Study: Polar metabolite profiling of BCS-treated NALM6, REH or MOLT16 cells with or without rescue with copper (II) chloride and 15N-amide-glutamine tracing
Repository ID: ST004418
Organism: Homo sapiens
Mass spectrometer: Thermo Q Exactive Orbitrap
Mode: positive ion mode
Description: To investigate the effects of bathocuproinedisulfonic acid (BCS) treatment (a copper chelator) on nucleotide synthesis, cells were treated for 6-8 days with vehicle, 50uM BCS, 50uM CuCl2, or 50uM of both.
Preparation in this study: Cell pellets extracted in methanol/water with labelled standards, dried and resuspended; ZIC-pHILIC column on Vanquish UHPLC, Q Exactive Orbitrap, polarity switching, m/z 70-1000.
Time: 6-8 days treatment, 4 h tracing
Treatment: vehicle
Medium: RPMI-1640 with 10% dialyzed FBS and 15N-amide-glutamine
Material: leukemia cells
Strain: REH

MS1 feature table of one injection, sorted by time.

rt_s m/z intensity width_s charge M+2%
564 136.060 7.8e5 6 - -
564 237.006 7.4e5 17 - -
564 158.154 7.1e5 20 - -
564 255.016 6.9e5 16 - -
564 135.065 6.7e5 7 - -
564 360.149 5.6e5 13 - -
564 492.115 5.4e5 7 - -
564 230.027 5.0e5 13 - -
564 322.075 4.8e5 12 - -
564 227.066 4.7e5 9 - -
564 173.056 4.7e5 19 - -
564 215.066 4.5e5 13 - -
564 232.081 3.8e5 17 - -
564 329.046 3.8e5 15 - -
564 742.090 3.8e5 9 - -
564 113.023 3.4e5 20 - -
564 197.056 3.3e5 9 - -
564 435.019 3.2e5 12 - -
564 258.053 3.2e5 20 - -
564 274.091 3.1e5 16 - -
564 135.081 2.8e5 29 - -
564 319.062 2.5e5 12 - -
564 318.080 2.5e5 16 - -
564 419.080 2.4e5 16 - -
564 365.081 2.3e5 13 - -
564 234.080 2.2e5 10 - -
564 296.096 1.8e5 13 - -
564 188.056 1.7e5 12 - -
564 433.093 1.7e5 13 - -
564 189.087 1.5e5 17 - -
564 83.270 1.3e5 12 - -
564 305.097 1.2e5 12 - -
566 214.032 7.6e5 9 - -
566 693.131 7.6e5 9 - -
566 393.102 7.1e5 12 - -
566 209.077 7.0e5 9 - -
566 268.102 6.0e5 22 - -
566 551.075 5.9e5 20 1 -
566 416.059 5.5e5 17 1 -
566 157.061 5.1e5 10 - -
566 144.982 4.6e5 44 - -
566 293.097 4.5e5 10 - -
566 223.092 4.2e5 20 - -
566 164.055 4.0e5 10 - -
566 320.059 3.9e5 13 - -
566 666.131 3.9e5 10 - -
566 264.071 3.8e5 20 - -
566 567.051 3.5e5 15 - -
566 461.016 3.3e5 7 - -
566 217.082 3.0e5 13 - -
566 304.064 2.9e5 16 - -
566 447.104 2.9e5 12 - -
566 270.053 2.9e5 38 - -
566 375.051 2.8e5 17 - -
566 738.132 2.6e5 12 - -
566 284.028 2.6e5 15 - -
566 248.076 2.5e5 15 - -
566 321.091 2.5e5 22 - -
566 225.072 2.4e5 20 - -
566 459.073 2.0e5 15 - -
566 415.083 2.0e5 9 - -
566 539.038 1.9e5 6 - -
566 136.112 1.9e5 10 - -
566 456.060 1.8e5 12 - -
566 288.070 1.8e5 12 - -
566 272.042 1.6e5 10 - -
566 415.063 1.6e5 12 - -
566 307.064 1.5e5 10 - -
567 125.084 7.0e5 12 - -
567 124.092 5.7e5 13 - -
569 125.082 5.7e5 12 - -
569 85.028 5.2e5 12 - -
569 416.066 2.9e5 12 - -
569 195.136 2.7e5 32 - -
569 292.101 2.6e5 20 - -
569 122.071 2.6e5 20 - -
569 155.045 1.7e5 12 - -
569 760.577 1.1e5 10 - -
570 100.112 5.8e5 36 - -
570 148.084 5.7e5 12 - -
570 301.051 5.0e5 6 - -
570 345.041 3.6e5 15 - -
570 324.091 3.6e5 13 - -
570 185.056 3.6e5 12 - -
570 231.061 3.5e5 10 - -
570 249.071 3.2e5 7 - -
570 172.061 3.0e5 25 - -
570 347.057 2.9e5 9 - -
570 332.077 2.7e5 10 - -
570 408.093 2.7e5 15 - -
570 308.096 2.5e5 20 - -
570 337.093 2.5e5 23 - -
570 101.060 2.4e5 12 - -
570 305.048 2.3e5 4 - -
570 213.048 2.3e5 9 - -
570 290.086 2.2e5 15 - -
570 260.075 1.9e5 7 - -
570 291.081 1.7e5 13 - -
570 344.096 1.7e5 23 - -
570 538.045 1.7e5 12 - -
